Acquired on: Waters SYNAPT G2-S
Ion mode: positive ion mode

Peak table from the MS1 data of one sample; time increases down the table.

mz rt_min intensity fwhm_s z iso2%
173.1289 6.03 1.1e3 28 - -
592.2600 6.03 1.0e3 17 - -
317.0631 6.03 8.9e2 45 - -
727.2274 6.03 6.2e2 74 1 -
608.3863 6.03 5.0e2 69 - -
723.5114 6.03 4.1e2 49 - -
701.4039 6.03 4.0e2 37 - -
181.0328 6.03 4.0e2 20 - -
487.5045 6.03 3.7e2 45 - -
146.1179 6.03 3.7e2 20 - -
170.1651 6.03 3.5e2 28 - -
184.1813 6.03 2.6e2 25 - -
116.0705 6.09 9.4e2 53 - -
335.0730 6.09 7.5e2 45 - -
668.3996 6.09 5.8e2 45 - -
306.3021 6.09 5.0e2 28 - -
550.6167 6.09 3.9e2 32 - -
483.2183 6.09 3.7e2 32 - -
585.2840 6.17 1.1e3 28 1 -
815.6833 6.17 9.7e2 85 - -
787.6114 6.17 7.5e2 65 - -
343.2940 6.17 6.3e2 32 - -
117.1024 6.17 5.1e2 60 - -
324.3251 6.17 4.9e2 72 - -
244.1550 6.17 4.2e2 40 - -
137.3005 6.23 1.4e3 15 - -
643.2927 6.23 1.3e3 40 - -
508.3016 6.23 1.3e3 21 - -
137.2524 6.23 7.9e2 15 - -
599.2662 6.23 7.9e2 20 - -
843.1964 6.23 6.2e2 15 - -
155.0103 6.23 6.1e2 40 - -
498.2811 6.31 1.4e3 24 - -
304.1299 6.31 1.3e3 15 - -
219.0360 6.31 1.1e3 20 - -
687.3156 6.31 1.0e3 20 - -
290.1961 6.31 8.6e2 15 - -
224.1281 6.31 8.6e2 81 - -
137.1089 6.31 8.2e2 15 - -
563.2930 6.31 7.5e2 49 - -
367.0564 6.31 6.9e2 15 - -
819.3972 6.31 6.5e2 20 - -
754.4398 6.31 6.1e2 45 - -
705.1239 6.31 5.1e2 37 - -
578.3373 6.37 1.3e3 20 - -
534.3090 6.37 1.3e3 20 - -
761.5780 6.37 1.3e3 53 - -
622.3608 6.37 1.1e3 24 - -
555.2370 6.37 8.9e2 24 - -
710.4132 6.37 8.1e2 28 - -
511.2135 6.37 7.5e2 24 - -
581.1291 6.37 5.6e2 20 - -
310.0404 6.37 5.1e2 24 - -
200.0842 6.37 4.8e2 15 - -
395.1676 6.37 3.4e2 69 - -
761.5950 6.43 1.4e3 40 - -
252.1274 6.43 1.3e3 28 - -
268.2633 6.43 1.0e3 57 - -
490.2835 6.43 9.7e2 20 - -
835.6082 6.43 9.5e2 12 - -
313.0514 6.43 9.4e2 28 - -
467.1873 6.43 9.4e2 15 - -
429.2384 6.43 8.3e2 17 - -
788.6181 6.43 7.4e2 53 - -
354.1825 6.43 7.1e2 28 - -
619.0859 6.43 6.5e2 24 - -
651.0353 6.43 6.1e2 20 - -
111.0918 6.43 5.8e2 37 - -
430.2928 6.43 5.0e2 20 - -
744.5470 6.43 5.0e2 45 - -
297.0447 6.43 4.4e2 57 - -
176.9999 6.43 4.3e2 17 - -
710.2001 6.43 3.7e2 28 - -
379.1358 6.51 1.5e3 20 - -
813.6788 6.51 1.5e3 122 - -
785.5887 6.51 1.5e3 40 - -
780.5477 6.51 1.4e3 20 - -
423.1605 6.51 1.2e3 25 - -
178.1438 6.51 1.0e3 102 - -
832.5816 6.51 9.6e2 45 - -
688.2013 6.51 9.5e2 28 - -
812.6077 6.51 9.2e2 48 - -
635.0599 6.51 8.8e2 25 - -
486.5029 6.51 8.6e2 105 - -
790.5348 6.51 7.8e2 65 - -
446.2591 6.51 7.3e2 20 - -
751.2343 6.51 7.3e2 25 - -
816.7100 6.51 7.2e2 65 - -
796.5236 6.51 7.2e2 13 - -
343.2982 6.51 6.3e2 40 - -
740.5159 6.51 6.2e2 33 - -
601.5147 6.51 4.9e2 45 - -
844.5182 6.51 4.8e2 40 1 -
402.2313 6.51 4.8e2 20 - -
170.1286 6.51 4.3e2 21 - -
564.3541 6.51 4.3e2 60 - -
767.5345 6.51 4.0e2 40 - -
122.0718 6.51 3.7e2 40 - -
717.3631 6.51 3.4e2 57 - -
126.0243 6.57 1.4e3 28 - -
226.0234 6.57 9.0e2 25 - -
241.9984 6.57 8.9e2 17 - -
307.1217 6.57 7.5e2 24 - -
788.6771 6.57 7.0e2 40 - -
177.1125 6.57 4.5e2 49 - -
317.0923 6.57 3.9e2 24 - -
762.5784 6.57 3.6e2 24 - -
179.0279 6.65 9.4e2 17 - -
547.3556 6.65 7.7e2 24 - -
765.5180 6.65 6.2e2 90 - -
280.0968 6.65 3.4e2 64 - -
204.1121 6.65 2.8e2 36 - -
159.0916 6.71 1.5e3 17 - -
140.1069 6.71 1.4e3 17 - -
180.0993 6.71 1.3e3 24 - -
333.0668 6.71 9.0e2 17 - -
115.0540 6.71 5.1e2 17 - -
429.2323 6.71 4.5e2 25 - -
672.3662 6.71 4.4e2 28 - -
612.1882 6.71 3.7e2 36 - -
836.7597 6.71 3.0e2 36 - -
401.2379 6.71 2.6e2 28 - -
780.5481 6.79 1.5e3 15 - -
132.0808 6.79 1.3e3 24 - -
520.3350 6.79 1.2e3 28 1 -
332.2057 6.79 1.1e3 20 - -
281.0086 6.79 9.7e2 20 - -
544.3377 6.79 6.6e2 41 - -
816.6897 6.79 6.4e2 57 - -
265.0352 6.79 6.1e2 15 - -
804.5478 6.79 6.1e2 15 - -
849.7736 6.79 5.6e2 48 - -
772.5849 6.79 5.1e2 17 - -
836.6050 6.79 5.1e2 48 - -
257.1014 6.79 5.1e2 15 - -
117.0571 6.79 5.0e2 17 - -
599.5013 6.79 4.9e2 44 - -
652.4057 6.79 4.6e2 28 - -
371.2262 6.79 4.6e2 73 - -
346.3093 6.79 4.5e2 40 - -
325.2115 6.79 4.1e2 24 - -
824.7683 6.79 3.9e2 32 - -
361.0594 6.79 3.4e2 15 - -
838.2245 6.79 2.8e2 32 - -
237.0798 6.84 1.5e3 12 - -
249.0584 6.84 1.5e3 17 - -
112.8959 6.84 1.1e3 25 - -
192.0402 6.84 1.1e3 15 - -
833.5808 6.84 8.9e2 45 - -
734.5655 6.84 7.9e2 20 1 -
798.5364 6.84 7.2e2 44 - -
756.5483 6.84 7.1e2 45 - -
416.2582 6.84 6.5e2 15 - -
252.1708 6.84 6.2e2 32 - -
568.3355 6.84 5.4e2 25 - -
294.2062 6.84 5.2e2 158 - -
327.2037 6.84 4.8e2 43 - -
664.4577 6.84 4.8e2 48 - -
522.3487 6.84 4.4e2 28 - -
789.6727 6.84 3.5e2 33 - -
832.5925 6.84 3.4e2 45 - -
716.5168 6.84 3.1e2 41 - -
328.2093 6.84 2.7e2 48 - -
186.0760 6.90 1.0e3 16 - -
126.0552 6.90 8.0e2 16 - -
168.0658 6.90 5.5e2 16 - -
765.5290 6.90 3.8e2 20 - -
187.1258 6.90 2.9e2 53 - -
541.2587 6.90 2.6e2 73 - -
144.0654 6.98 1.2e3 20 - -
760.5724 7.04 1.1e3 31 - -
326.3806 7.04 4.1e2 40 - -
178.8736 7.12 4.4e2 21 - -
483.2189 7.12 2.7e2 48 - -
212.9784 7.18 9.8e2 15 - -
200.0768 7.18 8.9e2 15 - -
221.1861 7.18 8.2e2 12 - -
197.0044 7.18 6.0e2 15 - -
322.0818 7.18 5.9e2 15 - -
230.9502 7.18 5.5e2 23 - -
347.3245 7.18 4.4e2 28 - -
251.0087 7.26 1.3e3 15 - -
110.0347 7.26 1.2e3 20 - -
375.3564 7.26 5.5e2 20 - -
118.3381 7.26 4.6e2 28 - -
118.3468 7.26 3.9e2 36 - -
118.1815 7.26 3.0e2 28 - -
118.1735 7.26 2.8e2 23 - -
118.1409 7.26 2.8e2 28 - -
118.1561 7.26 2.1e2 23 - -
306.0801 7.31 1.2e3 20 - -
360.0094 7.31 6.6e2 15 - -
118.3244 7.31 6.3e2 36 - -
200.1284 7.31 5.2e2 33 - -
144.9275 7.31 3.5e2 61 - -
486.5076 7.37 6.1e2 28 - -
104.0531 7.37 5.4e2 20 - -
118.1018 7.37 4.6e2 25 - -
118.1948 7.37 4.1e2 28 - -
439.1929 7.37 4.1e2 76 - -
118.1625 7.37 3.4e2 25 - -
179.0050 7.37 2.9e2 28 - -
118.2319 7.37 2.5e2 15 - -
103.0754 7.37 2.4e2 28 - -
527.2455 7.37 1.6e2 28 - -
160.9016 7.45 1.3e3 23 - -
274.1641 7.45 5.9e2 16 - -
118.2404 7.45 4.8e2 20 - -
278.0648 7.45 4.8e2 16 - -
209.1669 7.45 3.9e2 65 - -
118.2883 7.45 3.1e2 31 - -
184.0710 7.45 1.9e2 28 - -
725.2294 7.51 7.1e2 36 1 -
281.0541 7.51 6.3e2 16 - -
726.2201 7.51 5.7e2 25 - -
285.3344 7.51 4.7e2 28 - -
497.2376 7.51 3.7e2 41 - -
116.9683 7.59 1.0e3 20 - -
222.1706 7.59 7.7e2 40 - -
751.2320 7.59 6.4e2 41 1 -
348.3261 7.59 5.9e2 68 - -
192.1377 7.59 3.0e2 40 - -
432.2800 7.59 2.5e2 20 - -
271.1513 7.59 2.2e2 35 - -
658.8930 7.64 8.4e2 43 - -
273.0084 7.64 7.3e2 20 - -
133.0765 7.64 6.3e2 25 - -
284.1047 7.64 5.0e2 25 - -
807.5772 7.64 4.1e2 28 - -
199.1803 7.64 3.3e2 36 - -
284.3311 7.72 1.5e3 68 - -
240.2686 7.72 1.2e3 65 - -
238.0935 7.72 1.0e3 23 - -
721.5050 7.72 8.3e2 48 - -
318.1908 7.72 7.8e2 16 - -
220.0822 7.72 6.9e2 23 - -
663.4586 7.72 5.8e2 52 - -
805.8953 7.72 5.3e2 32 - -
181.0342 7.72 4.8e2 20 - -
177.1132 7.72 4.3e2 69 - -
305.1573 7.72 4.1e2 45 - -
276.0491 7.72 4.0e2 23 - -
477.2961 7.72 3.5e2 48 - -
195.1855 7.72 3.5e2 53 - -
111.0919 7.72 3.4e2 28 - -
710.2030 7.72 2.3e2 28 - -
174.0897 7.72 1.8e2 40 - -
230.2478 7.78 1.4e3 56 - -
209.1725 7.78 1.3e3 53 - -
184.0911 7.78 1.3e3 12 - -
217.1042 7.78 1.2e3 28 - -
181.1698 7.78 1.1e3 48 - -
308.1859 7.78 7.7e2 53 - -
721.4963 7.78 7.1e2 33 - -
179.0355 7.78 7.0e2 28 - -
120.9821 7.78 6.8e2 25 - -
722.5085 7.78 6.3e2 36 - -
233.0774 7.78 5.4e2 36 - -
140.0021 7.78 5.3e2 48 - -
513.8962 7.78 4.7e2 23 - -
206.1191 7.78 4.5e2 33 - -
103.9559 7.78 2.4e2 20 - -
132.1023 7.84 1.1e3 15 - -
273.1667 7.84 7.6e2 61 - -
660.8902 7.84 4.6e2 28 - -
409.1859 7.84 4.1e2 36 - -
323.1977 7.84 3.9e2 81 - -
209.2012 7.84 3.6e2 68 - -
176.1281 7.84 3.2e2 36 - -
119.1184 7.92 1.1e3 17 - -
124.0870 7.92 9.0e2 32 - -
170.0937 7.92 8.0e2 20 - -
125.0261 7.92 5.3e2 28 - -
176.0116 7.92 4.6e2 28 - -
331.2094 7.92 4.5e2 23 - -
751.2188 7.92 2.5e2 36 - -
267.1269 7.98 1.5e3 17 - -
126.0373 7.98 1.3e3 17 - -
511.8992 7.98 1.3e3 36 - -
212.1036 7.98 1.2e3 21 - -
203.9314 7.98 1.0e3 40 - -
636.9056 7.98 9.4e2 43 - -
611.1873 7.98 8.5e2 56 - -
271.2012 7.98 4.8e2 52 - -
245.9714 7.98 4.6e2 45 - -
760.5718 7.98 4.4e2 73 - -
783.5739 7.98 4.1e2 32 3 -
214.2545 7.98 3.8e2 69 - -
207.0313 7.98 3.3e2 96 - -
787.6055 7.98 3.3e2 64 - -
814.6883 7.98 2.6e2 40 - -
495.9266 8.06 1.3e3 33 - -
787.6629 8.06 1.2e3 20 - -
366.9012 8.06 1.1e3 43 - -
435.9880 8.06 1.1e3 28 - -
249.0377 8.06 9.8e2 25 - -
479.9506 8.06 7.5e2 48 - -
185.0977 8.06 6.5e2 28 - -
164.1279 8.06 6.1e2 28 - -
101.0083 8.06 4.9e2 96 - -
642.9220 8.06 4.9e2 32 - -
723.9756 8.06 4.9e2 17 - -
195.1227 8.06 4.4e2 35 - -
497.9228 8.06 4.2e2 40 - -
745.9366 8.06 3.7e2 36 - -
767.9266 8.06 3.6e2 40 - -
457.9704 8.06 3.4e2 28 - -
102.9688 8.06 3.3e2 48 - -
382.1777 8.06 3.2e2 20 - -
801.6864 8.06 2.9e2 23 - -
232.1176 8.06 2.9e2 33 - -
451.9566 8.11 1.5e3 24 - -
789.0507 8.11 1.3e3 20 - -
157.0972 8.11 1.2e3 15 - -
118.0652 8.11 1.1e3 20 - -
489.9126 8.11 1.1e3 28 - -
147.9916 8.11 9.7e2 24 - -
815.7039 8.11 7.9e2 40 1 -
560.9949 8.11 7.8e2 15 - -
833.0166 8.11 7.8e2 20 - -
457.9595 8.11 7.5e2 24 - -
420.0109 8.11 6.7e2 32 - -
327.1982 8.11 6.7e2 88 - -
451.9474 8.11 6.5e2 40 - -
723.9617 8.11 6.4e2 20 - -
294.9887 8.11 6.4e2 25 - -
110.0073 8.11 5.6e2 20 - -
121.0649 8.11 5.5e2 17 - -
848.9670 8.11 5.1e2 24 - -
761.9140 8.11 4.6e2 24 - -
230.1584 8.11 4.6e2 52 - -
620.9269 8.11 4.1e2 35 - -
817.0375 8.11 4.0e2 15 - -
165.9645 8.11 3.9e2 25 - -
808.5760 8.11 3.9e2 28 - -
187.9566 8.11 3.7e2 36 - -
395.1665 8.11 3.3e2 56 - -
520.3290 8.11 3.2e2 52 - -
848.9853 8.19 1.5e3 24 - -
194.1537 8.19 1.4e3 91 - -
775.0741 8.19 1.4e3 15 - -
473.9342 8.19 1.4e3 28 - -
401.2474 8.19 1.3e3 15 - -
188.1756 8.19 1.3e3 52 1 -
189.0178 8.19 1.3e3 32 - -
813.0255 8.19 1.3e3 15 - -
826.9974 8.19 9.9e2 15 - -
795.0535 8.19 9.9e2 15 - -
310.9737 8.19 9.3e2 45 - -
541.0144 8.19 8.8e2 20 - -
833.0006 8.19 8.3e2 24 - -
326.9392 8.19 7.7e2 40 - -
226.1440 8.19 7.1e2 60 - -
140.0030 8.19 6.9e2 28 - -
688.1863 8.19 6.2e2 48 1 -
230.1389 8.19 4.8e2 32 - -
369.2489 8.19 4.8e2 32 - -
576.9735 8.19 4.7e2 24 - -
788.6096 8.19 4.6e2 43 - -
813.6781 8.19 4.0e2 73 - -
108.9960 8.19 3.4e2 28 - -
168.0666 8.19 2.5e2 28 - -
200.1280 8.25 1.5e3 17 - -
139.0508 8.25 1.4e3 17 - -
307.0440 8.25 1.3e3 45 - -
276.1438 8.25 9.7e2 23 - -
121.0399 8.25 7.6e2 28 - -
104.0709 8.25 6.8e2 17 - -
686.0161 8.25 6.7e2 20 - -
453.9531 8.25 5.2e2 20 - -
126.1275 8.25 4.8e2 28 - -
211.1015 8.25 4.3e2 43 - -
125.0714 8.25 3.9e2 52 - -
322.2107 8.25 3.8e2 28 - -
210.1848 8.25 3.7e2 43 - -
342.0174 8.25 3.7e2 56 - -
326.9650 8.25 3.7e2 23 - -
138.0917 8.25 2.9e2 68 - -
219.0175 8.31 1.5e3 36 - -
202.0684 8.31 1.3e3 32 - -
506.2084 8.31 1.3e3 15 - -
328.0531 8.31 1.3e3 20 - -
143.0316 8.31 1.0e3 20 - -
366.2124 8.31 8.4e2 20 - -
143.0191 8.31 8.3e2 28 - -
284.0096 8.31 7.9e2 15 - -
174.1237 8.31 7.2e2 15 - -
206.1023 8.31 4.8e2 23 - -
126.0547 8.31 3.0e2 28 - -
309.1763 8.31 2.6e2 32 - -
294.2074 8.31 2.4e2 25 - -
226.1803 8.39 1.4e3 71 - -
158.9964 8.39 1.4e3 23 - -
279.0384 8.39 9.2e2 36 - -
763.2065 8.39 4.9e2 20 - -
266.9993 8.39 4.2e2 64 - -
258.1332 8.39 3.6e2 23 - -
144.0659 8.45 1.3e3 25 - -
162.0762 8.45 1.3e3 16 - -
187.0780 8.45 1.1e3 16 - -
